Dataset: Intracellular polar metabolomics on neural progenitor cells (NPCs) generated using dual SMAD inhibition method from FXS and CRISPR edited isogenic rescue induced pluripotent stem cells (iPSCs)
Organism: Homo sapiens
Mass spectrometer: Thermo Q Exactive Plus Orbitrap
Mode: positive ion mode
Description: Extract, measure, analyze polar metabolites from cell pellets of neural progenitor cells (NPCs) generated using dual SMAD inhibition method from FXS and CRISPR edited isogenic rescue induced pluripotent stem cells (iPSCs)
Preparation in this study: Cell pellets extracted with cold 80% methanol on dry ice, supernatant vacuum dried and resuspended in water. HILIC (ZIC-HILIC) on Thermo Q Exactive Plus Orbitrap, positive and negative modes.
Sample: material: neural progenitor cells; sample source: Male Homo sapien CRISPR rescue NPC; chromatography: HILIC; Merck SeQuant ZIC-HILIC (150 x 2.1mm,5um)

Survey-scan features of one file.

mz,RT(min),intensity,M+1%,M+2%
126.055,14.67,1.1e6,-,-
88.076,14.77,1.1e7,-,-
74.097,14.77,7.7e6,-,-
113.108,14.79,3.2e6,-,-
144.982,14.79,1.7e6,-,-
104.119,14.89,1.8e6,-,-
72.081,14.96,1.7e6,-,-
126.055,14.96,1.0e6,-,-
113.108,14.98,3.3e6,-,-
111.092,14.98,8.4e5,-,-
146.980,15.03,7.9e5,-,-
105.102,15.08,9.7e6,-,-
87.092,15.08,1.5e6,-,-
88.076,15.11,1.1e7,-,-
146.980,15.25,7.6e5,-,-
126.055,15.27,1.0e6,-,-
104.119,15.37,1.6e6,-,-
87.092,15.37,1.4e6,-,-
144.982,15.49,1.3e6,-,-
88.076,15.56,1.1e7,-,-
105.102,15.56,1.0e7,-,-
74.097,15.56,8.2e6,-,-
122.081,15.56,5.3e6,-,-
113.108,15.56,3.6e6,-,-
72.081,15.56,1.7e6,-,-
105.102,15.71,9.4e6,-,-
87.092,15.71,1.4e6,-,-
88.076,15.88,1.1e7,-,-
127.087,15.88,6.3e5,-,-
74.097,15.90,8.5e6,-,-
74.097,15.97,8.0e6,-,-
88.076,16.07,1.1e7,-,-
105.103,16.07,9.2e6,-,-
123.040,16.12,2.5e6,-,-
74.097,16.17,8.7e6,-,-
115.123,16.19,8.7e5,-,-
126.055,16.21,1.0e6,-,-
74.097,16.41,8.5e6,-,-
